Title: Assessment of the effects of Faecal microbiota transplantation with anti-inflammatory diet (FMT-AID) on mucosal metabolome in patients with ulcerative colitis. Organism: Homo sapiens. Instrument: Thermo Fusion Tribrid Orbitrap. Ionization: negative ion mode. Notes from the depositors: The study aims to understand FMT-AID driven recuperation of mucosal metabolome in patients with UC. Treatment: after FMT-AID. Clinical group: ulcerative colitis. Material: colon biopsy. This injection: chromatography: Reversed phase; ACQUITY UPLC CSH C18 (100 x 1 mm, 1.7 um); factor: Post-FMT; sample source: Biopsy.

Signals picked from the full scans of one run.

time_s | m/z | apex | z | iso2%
249 | 303.0836 | 3.6e4 | - | -
249 | 257.0780 | 2.7e4 | - | -
249 | 277.1043 | 1.8e4 | - | -
249 | 158.0458 | 1.8e4 | - | -
249 | 315.0836 | 1.4e4 | - | -
249 | 446.9061 | 1.2e4 | - | -
249 | 185.0568 | 1.2e4 | - | -
249 | 188.0565 | 8.6e3 | - | -
249 | 241.8922 | 7.6e3 | - | -
249 | 421.8837 | 7.3e3 | - | -
249 | 112.0039 | 6.9e3 | - | -
249 | 252.9035 | 6.3e3 | - | -
251 | 299.0539 | 7.0e4 | 1 | -
251 | 231.0446 | 5.8e4 | - | -
251 | 344.0403 | 4.1e4 | - | -
251 | 105.0170 | 3.5e4 | - | -
251 | 204.9425 | 2.8e4 | - | -
251 | 369.8611 | 1.1e4 | - | -
251 | 142.9289 | 1.0e4 | - | -
251 | 175.0611 | 1.0e4 | - | -
251 | 299.0320 | 9.6e3 | - | -
251 | 384.9356 | 9.3e3 | - | -
251 | 328.0454 | 9.2e3 | - | -
251 | 588.0754 | 9.2e3 | - | -
251 | 322.8869 | 9.1e3 | - | -
251 | 410.0319 | 8.6e3 | - | -
251 | 216.0514 | 8.2e3 | - | -
251 | 286.9085 | 7.5e3 | - | -
253 | 371.9012 | 2.3e4 | - | -
253 | 365.8838 | 2.1e4 | - | -
253 | 343.0801 | 2.0e4 | - | -
253 | 325.8623 | 1.6e4 | - | -
253 | 212.9976 | 1.4e4 | - | -
253 | 126.0195 | 1.2e4 | - | -
253 | 328.9038 | 1.1e4 | - | -
253 | 283.9134 | 9.8e3 | - | -
253 | 150.0262 | 8.1e3 | - | -
253 | 172.0615 | 7.3e3 | - | -
253 | 188.8876 | 6.5e3 | - | -
253 | 356.8308 | 6.5e3 | - | -
253 | 155.0713 | 6.4e3 | - | -
255 | 260.9165 | 2.1e4 | - | -
255 | 309.1305 | 2.0e4 | - | -
255 | 203.9461 | 1.6e4 | - | -
255 | 205.0354 | 1.3e4 | - | -
255 | 375.8780 | 1.2e4 | - | -
255 | 385.8738 | 9.0e3 | - | -
255 | 265.1196 | 7.7e3 | - | -
255 | 399.1999 | 7.5e3 | - | -
255 | 248.9189 | 6.9e3 | - | -
255 | 127.0035 | 6.8e3 | - | -
255 | 168.0302 | 6.1e3 | - | -
257 | 159.9390 | 8.3e4 | - | -
257 | 433.1231 | 2.4e4 | - | -
257 | 486.2209 | 2.2e4 | - | -
257 | 382.2002 | 1.8e4 | - | -
257 | 185.0434 | 1.6e4 | - | -
257 | 162.9337 | 1.2e4 | - | -
257 | 248.0712 | 1.1e4 | - | -
257 | 566.0516 | 9.3e3 | - | -
257 | 174.0020 | 9.2e3 | - | -
257 | 259.9337 | 8.4e3 | - | -
257 | 326.1207 | 6.6e3 | - | -
257 | 205.0871 | 5.9e3 | - | -
258 | 91.0051 | 4.5e4 | - | -
258 | 277.0866 | 3.9e4 | - | -
258 | 279.0988 | 2.8e4 | - | -
258 | 187.0612 | 1.1e4 | - | -
260 | 354.1057 | 5.0e4 | - | -
260 | 91.0130 | 3.8e4 | - | -
260 | 400.1113 | 2.3e4 | - | -
260 | 351.0561 | 2.3e4 | - | -
260 | 279.1200 | 2.3e4 | - | -
260 | 293.1357 | 1.8e4 | - | -
260 | 358.9768 | 1.7e4 | - | -
260 | 360.0716 | 1.6e4 | - | -
260 | 329.1832 | 1.5e4 | - | -
260 | 142.9248 | 1.3e4 | - | -
260 | 472.9695 | 1.3e4 | - | -
260 | 325.1618 | 1.1e4 | - | -
260 | 417.1014 | 1.0e4 | - | -
260 | 306.0768 | 8.0e3 | - | -
260 | 164.8954 | 7.7e3 | - | -
260 | 98.9642 | 7.3e3 | - | -
262 | 474.0733 | 9.1e4 | - | -
262 | 354.9998 | 7.9e4 | - | -
262 | 362.0173 | 6.7e4 | 1 | -
262 | 428.0678 | 4.9e4 | - | -
262 | 450.1554 | 4.6e4 | - | -
262 | 312.0025 | 4.0e4 | - | -
262 | 161.0818 | 3.9e4 | - | -
262 | 337.0445 | 3.7e4 | - | -
262 | 369.0058 | 2.8e4 | - | -
262 | 422.9873 | 2.8e4 | 1 | -
262 | 404.9823 | 2.8e4 | - | -
262 | 430.0047 | 2.8e4 | - | -
262 | 138.9874 | 2.7e4 | - | -
262 | 643.1174 | 2.6e4 | - | -
262 | 245.1144 | 2.6e4 | - | -
262 | 376.9817 | 2.5e4 | - | -
262 | 323.1461 | 2.3e4 | - | -
262 | 310.0022 | 2.1e4 | - | -
262 | 238.9129 | 2.1e4 | - | -
262 | 431.0760 | 2.1e4 | - | -
262 | 368.0342 | 2.0e4 | - | -
262 | 249.0494 | 1.9e4 | - | -
262 | 217.1194 | 1.9e4 | - | -
262 | 616.0916 | 1.8e4 | - | -
262 | 542.0609 | 1.8e4 | - | -
262 | 311.1462 | 1.5e4 | - | -
262 | 213.1245 | 1.3e4 | - | -
262 | 313.9980 | 1.3e4 | - | -
262 | 497.9924 | 1.2e4 | - | -
262 | 246.9943 | 1.2e4 | - | -
262 | 278.0522 | 1.1e4 | - | -
262 | 274.1298 | 1.1e4 | - | -
262 | 426.0224 | 1.1e4 | - | -
262 | 173.0091 | 1.1e4 | - | -
262 | 147.0450 | 1.0e4 | - | -
262 | 497.5688 | 9.9e3 | - | -
262 | 360.9564 | 9.9e3 | - | -
262 | 184.9930 | 9.8e3 | - | -
262 | 146.0458 | 9.6e3 | - | -
262 | 436.0218 | 8.7e3 | - | -
262 | 395.1576 | 8.5e3 | - | -
262 | 156.0301 | 8.0e3 | - | -
262 | 139.0399 | 6.5e3 | - | -
264 | 300.0467 | 6.0e4 | - | -
264 | 436.1397 | 3.7e4 | - | -
264 | 318.0100 | 1.5e4 | - | -
264 | 265.0045 | 1.2e4 | - | -
264 | 379.9899 | 1.1e4 | - | -
264 | 434.1243 | 1.1e4 | - | -
264 | 159.0298 | 9.7e3 | - | -
264 | 242.1763 | 9.6e3 | - | -
264 | 85.0293 | 8.1e3 | - | -
264 | 115.0035 | 7.8e3 | - | -
264 | 245.1032 | 6.2e3 | - | -
266 | 437.5827 | 7.2e4 | 2 | -
266 | 300.1818 | 3.4e4 | - | -
266 | 426.0690 | 3.4e4 | 2 | -
266 | 445.5801 | 2.9e4 | 2 | -
266 | 399.1511 | 2.6e4 | - | -
266 | 170.0458 | 1.5e4 | - | -
266 | 435.1262 | 1.4e4 | - | -
266 | 116.9314 | 9.1e3 | - | -
266 | 143.9336 | 8.7e3 | - | -
266 | 173.0455 | 8.7e3 | - | -
266 | 221.0820 | 8.0e3 | - | -
267 | 161.9356 | 3.9e4 | - | -
267 | 249.0981 | 3.5e4 | - | -
267 | 639.1189 | 2.0e4 | - | -
267 | 609.1081 | 1.9e4 | - | -
267 | 296.1003 | 1.7e4 | - | -
267 | 655.1137 | 1.3e4 | - | -
267 | 368.1693 | 1.3e4 | - | -
267 | 112.9877 | 1.1e4 | - | -
267 | 302.1070 | 1.1e4 | - | -
267 | 140.0117 | 9.1e3 | - | -
267 | 165.0409 | 8.4e3 | - | -
267 | 137.9911 | 8.3e3 | - | -
269 | 405.0360 | 8.0e4 | - | -
269 | 422.0262 | 4.2e4 | - | -
269 | 395.0071 | 1.7e4 | - | -
269 | 267.1087 | 1.3e4 | - | -
269 | 202.0722 | 8.2e3 | - | -
269 | 135.9019 | 7.9e3 | - | -
269 | 169.0505 | 6.8e3 | - | -
271 | 366.1308 | 3.6e4 | - | -
271 | 184.9159 | 3.4e4 | - | -
271 | 146.9232 | 3.2e4 | - | -
271 | 418.0136 | 2.8e4 | - | -
271 | 633.0872 | 1.8e4 | - | -
271 | 659.1474 | 1.2e4 | - | -
271 | 97.0657 | 1.2e4 | - | -
271 | 190.0180 | 1.1e4 | - | -
271 | 112.0402 | 9.9e3 | - | -
271 | 232.9351 | 8.4e3 | - | -
273 | 91.0131 | 4.4e4 | - | -
273 | 302.1182 | 1.8e4 | - | -
273 | 89.0335 | 1.3e4 | - | -
273 | 291.8652 | 1.1e4 | - | -
273 | 260.1142 | 8.0e3 | - | -
275 | 298.0699 | 4.5e4 | - | -
275 | 241.0831 | 3.3e4 | - | -
275 | 278.1148 | 3.2e4 | - | -
275 | 277.0599 | 2.8e4 | - | -
275 | 353.8962 | 2.6e4 | - | -
275 | 304.0789 | 2.4e4 | - | -
275 | 673.0795 | 1.7e4 | - | -
275 | 294.0846 | 1.6e4 | - | -
275 | 151.0226 | 1.5e4 | - | -
275 | 300.0662 | 1.2e4 | - | -
275 | 155.0349 | 1.1e4 | - | -
275 | 417.1170 | 7.4e3 | - | -
275 | 356.8307 | 7.3e3 | - | -
275 | 91.0990 | 5.5e3 | - | -
276 | 164.0352 | 3.9e4 | - | -
276 | 242.1035 | 2.9e4 | - | -
276 | 219.0875 | 2.8e4 | - | -
276 | 440.2881 | 1.6e4 | - | -
276 | 264.0913 | 1.4e4 | - | -
276 | 154.9750 | 1.4e4 | - | -
276 | 90.9966 | 1.1e4 | - | -
276 | 414.2725 | 8.7e3 | - | -
276 | 301.1518 | 8.3e3 | - | -
276 | 112.9718 | 7.7e3 | - | -
276 | 116.9140 | 7.7e3 | - | -
276 | 111.0450 | 6.5e3 | - | -
278 | 196.9856 | 2.7e4 | - | -
278 | 423.2366 | 1.6e4 | - | -
278 | 238.9969 | 1.1e4 | - | -
278 | 172.9579 | 5.8e3 | - | -
280 | 595.1425 | 6.5e4 | 1 | -
280 | 335.8911 | 6.1e4 | - | -
280 | 308.1176 | 4.9e4 | - | -
280 | 146.9232 | 3.1e4 | - | -
280 | 611.1371 | 3.0e4 | - | -
280 | 447.1922 | 2.7e4 | - | -
280 | 326.1248 | 2.3e4 | - | -
280 | 324.1091 | 2.0e4 | - | -
280 | 201.1245 | 1.7e4 | - | -
280 | 89.0148 | 1.2e4 | - | -
282 | 90.9935 | 4.1e4 | - | -
282 | 214.0487 | 2.9e4 | - | -
282 | 809.3806 | 2.4e4 | - | -
282 | 423.0020 | 1.3e4 | - | -
282 | 173.5388 | 1.2e4 | - | -
282 | 241.8922 | 8.1e3 | - | -
282 | 447.2099 | 6.9e3 | - | -
282 | 389.0688 | 6.8e3 | - | -
282 | 161.8940 | 5.8e3 | - | -
283 | 225.0882 | 4.9e4 | - | -
283 | 128.9594 | 2.0e4 | - | -
283 | 222.9848 | 1.6e4 | - | -
283 | 264.0126 | 1.6e4 | - | -
283 | 310.0927 | 1.3e4 | - | -
283 | 332.1176 | 9.0e3 | - | -
283 | 314.1360 | 8.8e3 | - | -
283 | 237.9078 | 8.5e3 | - | -
283 | 497.5692 | 7.5e3 | - | -
283 | 359.8526 | 7.1e3 | - | -
283 | 145.9416 | 6.2e3 | - | -
283 | 118.0508 | 6.2e3 | - | -
283 | 165.0192 | 5.8e3 | - | -
285 | 309.1093 | 4.7e4 | - | -
285 | 267.0737 | 4.7e4 | - | -
285 | 187.1088 | 4.2e4 | - | -
285 | 139.0035 | 8.0e3 | - | -
285 | 169.0506 | 7.2e3 | - | -
285 | 172.0615 | 6.8e3 | - | -
285 | 325.9012 | 6.4e3 | - | -
287 | 346.0943 | 9.2e4 | - | -
287 | 313.0696 | 3.3e4 | - | -
287 | 449.5883 | 1.9e4 | - | -
287 | 414.0819 | 1.8e4 | - | -
287 | 640.1027 | 1.6e4 | - | -
287 | 118.9326 | 1.3e4 | - | -
287 | 187.0612 | 1.3e4 | - | -
287 | 247.1189 | 7.5e3 | - | -
287 | 160.0662 | 7.0e3 | - | -
289 | 531.3151 | 3.7e4 | - | -
289 | 221.0932 | 1.7e4 | - | -
289 | 376.0864 | 1.3e4 | - | -
289 | 438.5761 | 1.2e4 | - | -
289 | 208.9336 | 1.0e4 | - | -
289 | 465.5832 | 9.5e3 | - | -
289 | 336.8908 | 9.1e3 | - | -
289 | 113.0606 | 8.5e3 | - | -
290 | 368.1693 | 3.6e4 | - | -
290 | 334.1411 | 2.0e4 | - | -
290 | 143.0712 | 1.4e4 | - | -
290 | 217.0718 | 1.2e4 | - | -
290 | 355.1724 | 9.8e3 | - | -
290 | 238.0005 | 7.9e3 | - | -
290 | 337.8883 | 6.3e3 | - | -
292 | 259.1301 | 3.2e4 | - | -
292 | 300.1818 | 2.5e4 | - | -
292 | 513.3410 | 1.8e4 | - | -
294 | 90.9936 | 4.5e4 | - | -
294 | 400.0029 | 3.3e4 | - | -
294 | 420.1448 | 3.3e4 | - | -
294 | 418.1292 | 3.2e4 | - | -
294 | 245.1144 | 1.8e4 | - | -
294 | 404.0156 | 1.8e4 | - | -
294 | 376.0666 | 1.7e4 | - | -
294 | 446.0722 | 1.2e4 | - | -
294 | 112.9721 | 8.7e3 | - | -
294 | 227.1039 | 8.0e3 | - | -
294 | 195.9891 | 7.1e3 | - | -
294 | 100.9258 | 5.5e3 | - | -
296 | 549.0879 | 8.6e4 | - | -
296 | 221.1031 | 7.7e4 | - | -
296 | 464.2503 | 5.5e4 | - | -
296 | 286.0910 | 4.7e4 | - | -
296 | 91.0132 | 3.9e4 | - | -
296 | 146.9232 | 3.3e4 | - | -
296 | 277.1196 | 2.7e4 | - | -
296 | 156.0665 | 1.9e4 | - | -
296 | 90.9967 | 1.4e4 | - | -
296 | 345.1782 | 1.0e4 | - | -
296 | 385.1731 | 9.5e3 | - | -
296 | 309.8702 | 7.0e3 | - | -
298 | 330.0767 | 5.2e4 | 1 | -
298 | 215.0925 | 2.4e4 | - | -
298 | 449.1793 | 2.4e4 | - | -
298 | 457.5857 | 1.7e4 | 2 | -
298 | 440.2629 | 1.5e4 | - | -
298 | 773.3806 | 1.3e4 | - | -
298 | 579.0274 | 1.2e4 | - | -
298 | 278.0672 | 1.1e4 | - | -
298 | 320.8865 | 7.3e3 | - | -
298 | 197.0819 | 6.6e3 | - | -
298 | 187.9418 | 5.6e3 | - | -
299 | 308.1177 | 5.4e4 | - | -
299 | 438.0747 | 2.6e4 | - | -
299 | 275.0887 | 2.0e4 | - | -
299 | 158.9409 | 1.9e4 | - | -
299 | 629.0740 | 1.0e4 | - | -
299 | 206.0459 | 9.6e3 | - | -
299 | 190.0509 | 9.6e3 | - | -
299 | 154.9961 | 7.1e3 | - | -
299 | 142.9137 | 6.9e3 | - | -
299 | 116.9314 | 6.8e3 | - | -
301 | 205.0718 | 2.8e4 | - | -
301 | 387.2251 | 2.3e4 | - | -
301 | 240.9030 | 9.8e3 | - | -
301 | 143.9347 | 9.0e3 | - | -
301 | 112.0038 | 7.9e3 | - | -
301 | 427.8588 | 7.8e3 | - | -
301 | 316.5318 | 7.1e3 | - | -
301 | 139.0399 | 7.0e3 | - | -
301 | 196.0615 | 6.6e3 | - | -
301 | 162.9823 | 6.2e3 | - | -
303 | 91.0131 | 3.3e4 | - | -
303 | 550.0916 | 1.6e4 | - | -
303 | 184.0615 | 1.5e4 | - | -
303 | 186.9037 | 1.4e4 | - | -
303 | 142.9532 | 1.3e4 | - | -
303 | 291.8838 | 1.3e4 | - | -
303 | 314.1723 | 1.0e4 | - | -
303 | 437.8486 | 9.7e3 | - | -
303 | 174.9606 | 9.0e3 | - | -
303 | 232.9351 | 6.7e3 | - | -
303 | 184.9856 | 5.3e3 | - | -
305 | 565.0481 | 4.5e4 | - | -
305 | 246.8866 | 2.6e4 | - | -
305 | 371.9012 | 2.6e4 | - | -
305 | 306.1019 | 1.9e4 | - | -
305 | 89.0256 | 1.7e4 | - | -
305 | 338.1281 | 1.7e4 | - | -
305 | 422.1684 | 1.4e4 | - | -
305 | 302.1070 | 1.0e4 | - | -
305 | 163.0247 | 1.0e4 | - | -
305 | 231.8714 | 7.2e3 | - | -
306 | 161.0818 | 8.2e3 | - | -
306 | 452.9231 | 7.6e3 | - | -
306 | 576.8643 | 7.4e3 | - | -
306 | 178.8803 | 7.3e3 | - | -
306 | 311.9346 | 6.6e3 | - | -
306 | 650.0524 | 6.5e3 | - | -
306 | 356.8308 | 5.6e3 | - | -
308 | 284.9913 | 2.3e4 | - | -
308 | 257.0644 | 2.1e4 | - | -
308 | 359.8712 | 1.1e4 | - | -
308 | 325.5372 | 8.2e3 | - | -
308 | 283.9135 | 8.1e3 | - | -
308 | 150.9800 | 7.6e3 | - | -
308 | 182.0458 | 6.7e3 | - | -
308 | 199.0377 | 6.0e3 | - | -
308 | 172.9579 | 6.0e3 | - | -
310 | 588.1102 | 7.4e4 | 1 | -
310 | 346.1622 | 1.3e4 | - | -
310 | 279.1088 | 8.8e3 | - | -
310 | 116.9145 | 8.7e3 | - | -
310 | 403.8786 | 8.3e3 | - | -
310 | 385.8678 | 7.3e3 | - | -
310 | 147.0661 | 6.4e3 | - | -
310 | 368.8897 | 5.3e3 | - | -
312 | 91.0040 | 5.6e4 | - | -
312 | 176.0386 | 4.9e4 | - | -
312 | 243.0988 | 4.8e4 | - | -
312 | 91.0129 | 4.5e4 | - | -
312 | 276.0913 | 3.2e4 | - | -
312 | 288.1567 | 2.3e4 | - | -
312 | 251.1039 | 1.5e4 | - | -
312 | 89.0263 | 7.0e3 | - | -
312 | 306.9192 | 6.6e3 | - | -
312 | 294.9537 | 5.2e3 | - | -
314 | 482.2164 | 4.7e4 | 1 | -
314 | 183.0662 | 2.7e4 | - | -
314 | 488.1711 | 2.6e4 | 1 | -
314 | 304.5262 | 1.9e4 | - | -
314 | 162.9337 | 1.1e4 | - | -
314 | 149.0277 | 9.5e3 | - | -
314 | 489.5715 | 9.3e3 | - | -
314 | 450.0801 | 8.4e3 | - | -
314 | 433.8716 | 7.5e3 | - | -
314 | 218.9635 | 7.0e3 | - | -
314 | 84.9905 | 6.0e3 | - | -
